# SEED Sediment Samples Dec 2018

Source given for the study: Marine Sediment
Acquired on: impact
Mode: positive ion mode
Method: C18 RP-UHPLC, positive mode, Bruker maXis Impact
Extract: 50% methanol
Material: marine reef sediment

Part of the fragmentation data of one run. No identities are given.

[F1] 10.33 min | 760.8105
226.947 (999), 216.919 (549), 352.891 (306), 158.962 (273), 420.880 (208), 218.916 (183), 757.523 (134), 200.950 (132), 354.893 (121), 362.922 (95), 90.974 (91), 294.937 (85), 284.906 (67), 757.012 (58), 757.809 (51), 422.871 (48), 336.926 (35), 430.905 (35), 488.858 (34), 758.014 (32), 159.964 (29), 758.974 (24), 80.946 (23), 758.487 (23), 758.569 (22), 758.525 (22)

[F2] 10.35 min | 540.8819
200.949 (999), 311.288 (83), 256.261 (81), 336.920 (70), 90.975 (66), 282.276 (59), 284.293 (58), 208.888 (52), 226.946 (50), 64.977 (50), 285.298 (39), 283.259 (39), 158.960 (30), 201.953 (29), 538.325 (29), 274.275 (28), 281.289 (28), 206.889 (23), 257.262 (22)

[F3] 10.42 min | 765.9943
226.949 (999), 765.997 (779), 625.373 (254), 362.918 (172), 158.961 (170), 218.916 (142), 625.877 (126), 216.919 (116), 430.910 (97), 200.950 (90), 90.975 (87), 354.889 (76), 422.876 (61), 734.475 (53), 294.932 (43), 764.157 (37), 763.536 (33), 626.382 (29), 227.954 (29), 360.843 (29), 286.898 (28), 352.893 (23), 208.888 (23), 420.877 (23), 82.943 (23), 734.970 (23), 342.861 (22)

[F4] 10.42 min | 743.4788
743.480 (999), 200.949 (378), 603.363 (189), 336.922 (181), 216.919 (147), 226.949 (137), 603.865 (85), 404.909 (77), 218.917 (44), 158.962 (38), 604.366 (33), 400.822 (29), 206.891 (26), 344.858 (24), 472.901 (24), 604.865 (21), 307.259 (19), 342.867 (19), 208.888 (18), 201.951 (17), 268.942 (17), 80.946 (17), 90.977 (16), 274.876 (16), 699.425 (14), 242.943 (13), 741.446 (13), 410.852 (13)

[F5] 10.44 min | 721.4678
721.466 (999), 581.350 (213), 226.948 (168), 581.851 (135), 200.949 (81), 216.919 (80), 218.916 (63), 174.949 (60), 158.962 (55), 310.925 (53), 582.353 (49), 685.422 (35), 90.976 (34), 242.937 (33), 352.890 (29), 243.941 (23), 378.906 (20), 252.874 (19), 320.861 (18), 394.894 (16), 530.866 (16), 310.830 (16), 446.891 (15), 80.946 (15), 582.853 (14), 326.896 (13), 581.737 (13), 718.704 (13)

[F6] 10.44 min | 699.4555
699.455 (999), 226.948 (563), 559.337 (182), 559.843 (155), 158.962 (141), 362.921 (58), 560.339 (49), 90.975 (41), 200.946 (34), 216.919 (27), 218.915 (19), 294.934 (17), 430.908 (15), 190.926 (15), 560.850 (13)

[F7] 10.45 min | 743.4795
200.950 (999), 336.922 (477), 743.477 (339), 226.948 (233), 216.920 (177), 158.961 (143), 404.908 (135), 218.915 (117), 677.944 (72), 472.892 (65), 344.857 (59), 712.964 (59), 713.454 (58), 352.890 (57), 310.923 (57), 603.360 (52), 268.940 (49), 208.893 (45), 712.456 (45), 410.856 (43), 678.436 (43), 603.853 (40), 274.882 (39), 206.889 (37), 537.318 (37), 741.474 (36), 378.901 (34), 402.819 (34)

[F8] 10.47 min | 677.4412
677.443 (999), 200.949 (799), 537.824 (218), 537.323 (176), 226.946 (154), 336.921 (142), 216.918 (116), 538.325 (78), 404.910 (58), 90.975 (45), 218.912 (43), 538.822 (43), 158.962 (41), 675.412 (30), 342.866 (22), 243.938 (20), 674.565 (19), 655.075 (18), 310.924 (18)

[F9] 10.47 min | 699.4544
226.948 (999), 699.457 (434), 158.962 (325), 362.919 (250), 200.950 (169), 559.336 (80), 559.835 (78), 430.913 (62), 560.344 (56), 227.948 (56), 90.974 (55), 216.919 (54), 218.915 (49), 294.934 (48), 697.458 (38), 258.903 (23), 326.897 (22)

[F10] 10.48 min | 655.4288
655.428 (999), 226.948 (266), 515.310 (249), 158.961 (180), 216.918 (158), 515.812 (127), 200.948 (124), 218.915 (60), 516.315 (52), 190.918 (42), 90.974 (31), 320.856 (30)

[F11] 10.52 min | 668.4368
668.437 (999), 226.949 (667), 200.949 (448), 158.963 (252), 311.290 (129), 216.918 (109), 90.975 (100), 665.420 (77), 326.892 (69), 362.912 (62), 336.923 (45), 394.878 (45), 218.918 (42), 666.769 (38), 666.639 (32), 206.891 (29), 462.864 (28)

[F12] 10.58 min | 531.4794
531.480 (999), 200.950 (438), 158.962 (243), 226.949 (157), 90.976 (154), 190.923 (71), 64.980 (67), 216.918 (32), 528.393 (31), 192.915 (30)

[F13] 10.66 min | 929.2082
929.216 (999), 226.949 (390), 216.919 (115), 352.893 (98), 200.949 (73), 362.919 (71), 158.962 (69), 420.879 (59), 90.976 (54), 336.922 (49), 430.913 (45), 394.883 (37), 488.871 (32), 384.853 (29), 294.935 (29), 892.077 (27), 227.954 (26), 354.891 (20), 218.914 (18), 396.885 (17), 530.854 (17)

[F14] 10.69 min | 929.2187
226.949 (999), 929.218 (367), 158.962 (337), 352.893 (232), 200.947 (200), 420.878 (188), 216.920 (180), 218.920 (137), 294.939 (135), 430.908 (131), 362.917 (122), 90.975 (117), 336.924 (114), 422.878 (112), 354.886 (90), 488.874 (83), 404.911 (63), 386.846 (60), 498.895 (55), 504.851 (54), 394.881 (53), 326.894 (52), 598.842 (51), 624.850 (47), 558.851 (46), 556.858 (44), 462.866 (43), 566.877 (43)

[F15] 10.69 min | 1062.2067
226.949 (999), 1062.203 (367), 158.962 (224), 362.919 (142), 378.910 (136), 446.896 (121), 216.918 (113), 420.873 (108), 588.804 (106), 200.950 (105), 430.909 (98), 352.896 (91), 556.857 (91), 488.868 (84), 650.854 (78), 472.894 (68), 514.887 (66), 336.922 (62), 90.975 (59), 724.784 (55), 394.874 (52), 422.876 (52), 310.925 (51), 624.833 (50), 462.880 (47), 582.866 (44), 410.852 (44), 530.846 (44)

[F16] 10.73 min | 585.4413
585.443 (999), 226.947 (204), 200.949 (154), 158.961 (149), 216.919 (123), 529.374 (76), 90.975 (70), 184.887 (70), 80.948 (59), 64.976 (55), 582.392 (53), 107.965 (48), 283.262 (35), 583.308 (30), 583.879 (29), 582.873 (28)

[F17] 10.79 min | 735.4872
226.948 (999), 735.488 (396), 200.950 (354), 158.963 (282), 216.922 (153), 90.974 (85), 294.936 (76), 218.915 (58), 430.908 (56), 342.863 (54), 420.883 (53), 362.920 (51), 394.884 (45), 733.984 (39), 354.889 (39), 310.927 (37), 336.928 (34)

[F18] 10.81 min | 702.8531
226.948 (999), 158.962 (256), 362.922 (116), 90.975 (106), 200.950 (65), 294.935 (62), 216.918 (49), 430.906 (47), 700.466 (41), 700.966 (37), 227.950 (23)

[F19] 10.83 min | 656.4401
656.441 (999), 226.949 (640), 216.919 (498), 158.962 (357), 200.950 (265), 90.975 (207), 218.919 (93), 80.947 (62), 352.897 (59), 326.894 (47)

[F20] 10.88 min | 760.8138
226.949 (999), 216.920 (545), 352.892 (260), 158.962 (147), 218.918 (144), 420.881 (132), 362.922 (117), 354.889 (80), 430.904 (76), 90.975 (65), 284.907 (59), 422.880 (54), 294.939 (51), 200.951 (50), 488.865 (42), 757.534 (26), 227.953 (24), 286.902 (23)

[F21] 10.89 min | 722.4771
226.949 (999), 722.476 (634), 216.920 (437), 158.962 (396), 685.419 (324), 200.951 (308), 720.461 (140), 90.975 (127), 686.428 (121), 243.938 (114), 352.900 (114), 218.915 (100), 581.853 (100), 336.922 (72), 362.921 (70), 227.947 (70), 326.897 (67), 581.355 (62), 378.915 (61), 242.941 (60), 384.856 (54), 720.128 (53), 228.953 (52)

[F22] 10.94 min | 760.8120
226.949 (999), 216.920 (367), 352.893 (199), 158.962 (194), 420.882 (163), 362.921 (129), 218.916 (119), 354.890 (73), 90.976 (53), 200.951 (49), 430.906 (45), 227.951 (40), 294.934 (38), 80.947 (33), 284.908 (30), 101.072 (28), 422.880 (25), 488.867 (24), 217.923 (21)

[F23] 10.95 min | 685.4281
685.428 (999), 226.949 (72), 216.920 (69), 158.961 (35), 218.918 (18), 200.949 (14), 90.975 (12), 80.948 (9), 352.892 (8), 342.865 (7), 206.891 (6), 208.889 (6)

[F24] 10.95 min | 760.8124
226.949 (999), 216.920 (586), 158.961 (323), 352.892 (260), 420.877 (174), 362.920 (125), 218.919 (117), 101.069 (112), 200.951 (86), 422.876 (78), 354.890 (73), 90.975 (70), 430.913 (67), 294.935 (65), 488.868 (47), 217.925 (33), 758.525 (29), 284.906 (25), 540.876 (24), 227.950 (24), 757.576 (21)

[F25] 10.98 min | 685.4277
685.428 (999), 216.920 (8), 226.949 (7)

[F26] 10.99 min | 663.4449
495.261 (999), 551.322 (711), 607.385 (372), 439.199 (367), 496.264 (304), 552.326 (260), 226.948 (209), 608.389 (134), 311.292 (126), 158.963 (103), 200.950 (100), 383.135 (87), 553.327 (68), 440.201 (55), 497.266 (51), 216.921 (47), 190.921 (37), 90.974 (34), 384.153 (31), 609.392 (27), 136.059 (25), 320.862 (22), 362.920 (21), 660.452 (20)

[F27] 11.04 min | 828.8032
226.948 (999), 216.920 (466), 352.893 (358), 420.881 (284), 158.963 (194), 218.918 (154), 362.921 (152), 294.936 (143), 430.908 (118), 826.573 (106), 200.949 (94), 422.875 (88), 354.891 (85), 556.854 (85), 488.863 (84), 90.977 (64), 284.906 (61), 827.062 (60), 227.950 (48), 498.895 (44), 336.926 (38), 286.902 (32), 566.878 (32), 228.951 (29), 490.862 (29), 826.048 (24)

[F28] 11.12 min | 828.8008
226.950 (999), 216.920 (410), 352.894 (334), 362.922 (255), 158.962 (232), 420.881 (198), 827.074 (165), 354.890 (138), 218.917 (128), 294.935 (117), 826.570 (87), 200.951 (86), 430.904 (84), 422.879 (80), 488.863 (75), 336.926 (60), 284.909 (54), 556.858 (52), 227.950 (45), 827.196 (45), 498.895 (44), 825.545 (39), 490.867 (35), 624.841 (30), 90.976 (29), 363.919 (25), 404.909 (25), 228.950 (23)

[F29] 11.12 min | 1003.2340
1003.236 (999), 226.949 (941), 362.924 (301), 430.912 (284), 158.961 (254), 200.951 (120), 394.881 (120), 216.919 (111), 498.896 (111), 294.934 (94), 336.922 (94), 90.977 (90), 540.891 (89), 472.896 (86), 227.953 (84), 462.871 (84), 412.845 (76), 420.882 (73), 598.839 (69), 422.885 (68), 666.825 (59), 530.862 (59), 352.888 (56), 218.917 (53), 566.886 (48), 488.862 (47), 685.421 (46)

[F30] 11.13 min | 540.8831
200.950 (999), 256.258 (119), 311.289 (113), 226.945 (101), 336.927 (76), 158.962 (71), 64.978 (50), 284.292 (44), 283.259 (42), 80.946 (36), 538.336 (35), 134.999 (34), 285.297 (34), 90.978 (32), 132.989 (30), 208.883 (30), 218.914 (29), 257.263 (29), 140.064 (27)
